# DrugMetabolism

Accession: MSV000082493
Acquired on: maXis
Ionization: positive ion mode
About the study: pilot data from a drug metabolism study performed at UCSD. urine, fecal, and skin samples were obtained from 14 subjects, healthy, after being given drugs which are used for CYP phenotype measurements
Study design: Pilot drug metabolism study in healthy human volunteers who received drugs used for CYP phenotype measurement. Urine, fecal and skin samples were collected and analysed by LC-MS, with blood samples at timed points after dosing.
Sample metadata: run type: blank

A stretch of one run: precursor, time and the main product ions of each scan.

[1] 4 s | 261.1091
m/e  INTENSITY
261.108  100
238.947  7
233.923  7
207.105  7
205.010  6
201.926  9
195.019  8
192.026  6
187.027  7
105.032  11

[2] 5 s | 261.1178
m/e  INTENSITY
248.942  69
244.925  46
238.915  64
219.137  59
204.049  90
190.909  74
164.027  80
142.934  100
136.919  54

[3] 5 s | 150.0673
m/e  INTENSITY
132.000  36
127.992  16
125.957  19
113.933  19
105.029  100
104.007  15

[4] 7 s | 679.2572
m/e  INTENSITY
534.920  4
490.945  4
469.970  4
366.140  12
365.183  4
365.134  100
365.080  5
365.057  6
338.111  19
337.104  43

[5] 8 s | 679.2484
m/e  INTENSITY
554.625  4
537.979  5
532.284  4
517.864  5
367.143  7
366.141  37
365.136  100
337.103  67
319.163  4
243.105  6

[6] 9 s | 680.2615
m/e  INTENSITY
583.491  3
560.103  5
462.957  3
453.875  5
377.840  3
366.139  25
365.135  100
338.119  7
338.056  3
337.103  37

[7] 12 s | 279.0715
m/e  INTENSITY
279.068  55
269.084  10
257.979  26
252.970  11
234.961  100
225.060  11
217.951  11
216.950  38
198.940  14
149.056  22

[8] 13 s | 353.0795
m/e  INTENSITY
353.079  25
309.002  8
286.996  16
272.062  22
264.072  27
234.960  10
204.055  14
203.053  100
192.051  8
173.040  30

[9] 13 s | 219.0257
m/e  INTENSITY
219.026  100
200.043  26
191.039  12
179.989  8
177.024  13
164.031  7
155.999  12
152.992  8
147.015  12
131.000  7

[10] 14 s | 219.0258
m/e  INTENSITY
219.026  100
209.049  14
200.041  32
195.016  7
191.037  15
177.011  4
159.011  4
147.010  12
129.004  5
97.024  5

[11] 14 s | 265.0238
m/e  INTENSITY
265.025  30
192.997  30
192.052  64
189.006  83
177.045  43
177.005  100
170.993  53
162.989  61
144.979  32
98.968  27

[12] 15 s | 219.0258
m/e  INTENSITY
219.026  100
209.048  32
208.039  12
200.043  36
191.038  31
177.021  16
177.004  15
170.994  12
161.028  13
155.020  9

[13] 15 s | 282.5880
m/e  INTENSITY
281.067  10
201.058  7
200.043  15
193.052  15
192.053  100
191.036  10
183.047  33
174.047  10
162.040  9
161.031  6

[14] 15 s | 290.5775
m/e  INTENSITY
209.048  12
201.047  3
200.043  100
191.038  24
182.032  3
170.031  5
164.033  6
155.026  4
146.021  3
127.034  4

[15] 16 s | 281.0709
m/e  INTENSITY
267.005  14
200.044  28
193.056  19
192.053  100
191.037  30
183.048  26
153.039  18
145.047  36
143.022  15
98.980  33

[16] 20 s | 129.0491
m/e  INTENSITY
129.048  100
127.025  5
101.018  5
90.999  5
85.025  5
84.039  21

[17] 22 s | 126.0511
m/e  INTENSITY
126.052  100
102.968  5
99.076  8
84.954  11

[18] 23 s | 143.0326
m/e  INTENSITY
143.032  87
134.013  8
127.032  6
125.090  11
125.019  100
114.057  7
108.952  8
97.037  6
96.041  10
85.061  8

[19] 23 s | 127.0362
m/e  INTENSITY
127.035  100
111.032  11
97.027  10
84.955  6

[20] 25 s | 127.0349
m/e  INTENSITY
127.036  100
109.028  8
102.966  15
99.078  8
84.953  21
81.028  10

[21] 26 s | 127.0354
m/e  INTENSITY
127.037  100
84.955  13

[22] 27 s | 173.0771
m/e  INTENSITY
173.077  100
155.108  6
154.940  6
153.911  8
150.011  11
143.038  7
127.056  7
105.033  6
102.945  7
85.022  7

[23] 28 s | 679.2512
m/e  INTENSITY
583.128  6
464.998  5
409.050  5
380.835  5
366.139  55
365.135  100
362.110  6
338.110  24
337.112  25
324.092  6

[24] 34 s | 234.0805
m/e  INTENSITY
229.939  43
215.023  90
211.937  98
209.944  47
175.096  61
170.907  100
145.019  51
113.966  43
106.032  45
98.055  41

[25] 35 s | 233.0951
m/e  INTENSITY
226.980  45
219.079  43
215.131  37
214.113  55
214.051  39
174.118  51
173.984  47
165.050  94
162.966  35
105.030  100

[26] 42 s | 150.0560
m/e  INTENSITY
148.067  13
124.972  20
122.010  15
105.029  100

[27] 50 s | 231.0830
m/e  INTENSITY
231.082  62
218.044  22
215.089  27
209.067  100
163.032  21
153.049  32

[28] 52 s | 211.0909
m/e  INTENSITY
183.079  7
170.079  8
157.053  15
150.062  8
149.055  100
125.131  10
106.034  17
105.029  50
95.048  10
93.066  8

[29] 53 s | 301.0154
m/e  INTENSITY
301.017  18
283.184  7
223.056  13
222.063  11
221.057  100
204.029  7
191.063  7
186.087  16
185.080  13
119.090  7

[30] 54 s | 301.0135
m/e  INTENSITY
301.013  10
224.066  7
223.050  17
222.058  12
221.057  100
187.082  7
186.084  14
185.081  13
163.075  6
89.014  5

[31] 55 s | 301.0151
m/e  INTENSITY
270.048  4
237.068  5
223.058  33
222.066  13
221.058  100
202.109  8
186.090  22
185.083  12
113.056  4
89.053  5

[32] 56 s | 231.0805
m/e  INTENSITY
221.059  100
212.091  74
199.020  68
195.138  53
191.933  56
172.973  88
167.969  79
137.989  59
131.972  74
105.025  97

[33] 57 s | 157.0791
m/e  INTENSITY
157.083  100
152.994  8
143.015  8
133.009  10
130.956  13
116.991  8
114.963  9
106.985  15
98.971  8
96.967  9

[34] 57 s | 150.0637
m/e  INTENSITY
150.065  100
132.098  45
130.964  22
108.030  22
105.030  88
102.965  18

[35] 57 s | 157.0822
m/e  INTENSITY
157.080  100
147.930  6
142.965  6
138.912  9
138.037  10
129.976  7
128.941  8
106.985  16
97.986  5
84.957  7

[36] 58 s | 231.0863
m/e  INTENSITY
218.065  81
209.049  69
163.075  75
156.963  78
126.929  100
107.945  72

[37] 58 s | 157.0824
m/e  INTENSITY
157.082  100
143.982  8
139.109  6
139.037  6
117.908  8
114.992  8
112.024  12
97.002  7
96.042  7
85.055  7

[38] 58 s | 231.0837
m/e  INTENSITY
231.083  100
218.067  22
209.977  15
209.955  13
200.067  20
180.038  15
168.979  13
148.018  13
146.902  13
130.976  14

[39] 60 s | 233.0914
m/e  INTENSITY
229.947  50
217.952  38
215.126  100
213.923  42
210.970  56
205.017  35
187.985  40
170.090  46
145.013  37
130.975  50

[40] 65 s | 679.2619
m/e  INTENSITY
499.749  4
451.040  5
367.141  4
366.138  14
365.138  100
338.109  19
337.107  33
318.905  4
228.898  4
149.055  4

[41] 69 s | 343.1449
m/e  INTENSITY
286.062  4
281.128  5
271.084  3
250.083  3
214.940  3
202.042  5
186.013  3
164.074  10
163.073  100
105.030  15

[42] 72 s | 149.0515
m/e  INTENSITY
130.979  14
125.961  15
120.955  10
105.049  22
105.028  100

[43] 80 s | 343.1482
m/e  INTENSITY
341.278  12
283.020  4
255.989  5
251.905  5
233.955  4
197.016  5
164.076  26
163.072  100
106.027  4
105.025  18

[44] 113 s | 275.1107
m/e  INTENSITY
275.109  100
256.966  8
252.920  8
244.966  8
230.011  7
180.887  10
178.923  13
172.948  9
170.117  8
127.066  8

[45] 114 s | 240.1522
m/e  INTENSITY
221.917  16
211.943  12
177.112  17
164.077  9
163.075  37
155.068  9
133.086  53
133.051  11
105.029  10
89.055  100

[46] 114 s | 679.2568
m/e  INTENSITY
654.281  5
486.832  4
454.381  4
397.426  4
366.140  27
365.135  100
339.104  6
338.109  10
337.106  57
233.066  4

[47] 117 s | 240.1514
m/e  INTENSITY
240.150  16
223.198  6
211.943  14
195.119  12
177.111  8
163.073  29
138.920  6
133.083  83
105.028  8
89.055  100

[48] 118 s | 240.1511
m/e  INTENSITY
240.148  15
216.921  16
211.924  10
177.109  21
171.910  10
163.074  39
151.094  21
134.086  16
133.082  100
89.055  74

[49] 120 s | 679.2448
m/e  INTENSITY
550.518  4
449.943  4
377.923  4
367.146  4
366.141  38
365.137  100
339.109  6
338.108  11
337.106  62
201.071  4

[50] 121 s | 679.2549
m/e  INTENSITY
571.895  3
509.481  3
469.013  3
367.140  11
366.137  29
365.137  100
338.106  20
337.102  67
335.214  4
326.986  4

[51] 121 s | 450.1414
m/e  INTENSITY
391.092  8
386.956  7
384.042  12
373.089  9
304.084  17
303.139  9
303.085  100
285.076  9
239.094  7
151.038  16

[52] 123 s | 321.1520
m/e  INTENSITY
321.151  100
304.144  21
303.181  7
303.141  65
265.982  5
246.973  8
231.058  5
222.038  5
208.056  6
105.025  5

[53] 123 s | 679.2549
m/e  INTENSITY
601.136  3
398.108  3
366.137  27
365.135  100
339.107  4
338.104  13
337.103  45
308.910  3
268.975  3
255.126  3

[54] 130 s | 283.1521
m/e  INTENSITY
283.151  100
265.132  18
261.937  10
244.949  10
223.089  11
197.044  9
184.077  9
179.066  9
133.085  22
89.057  14

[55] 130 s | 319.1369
m/e  INTENSITY
319.141  100
303.142  33
298.059  9
289.874  8
246.990  9
231.089  9
226.966  7
223.090  8
154.941  7
95.046  8

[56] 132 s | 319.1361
m/e  INTENSITY
319.136  100
317.121  8
303.134  5
287.063  3
261.126  6
228.087  3
226.149  4
190.048  3
189.051  3
150.056  6

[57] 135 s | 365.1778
m/e  INTENSITY
365.178  100
363.213  2
363.166  5
347.167  37
346.121  3
244.108  2
239.090  2
228.064  3
218.998  2
185.112  2

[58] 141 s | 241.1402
m/e  INTENSITY
241.142  100
223.055  6
217.996  6
211.940  11
193.108  6
186.062  8
167.067  7
164.077  9
163.073  6
136.920  7

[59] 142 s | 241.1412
m/e  INTENSITY
241.141  100
224.133  8
223.117  9
207.141  9
207.098  7
194.088  8
185.079  8
164.078  12
105.068  8
93.064  7

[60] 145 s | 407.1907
m/e  INTENSITY
407.189  100
391.201  3
349.183  5
312.143  3
305.085  3
263.156  7
227.131  4
219.094  4
209.114  6
181.122  3
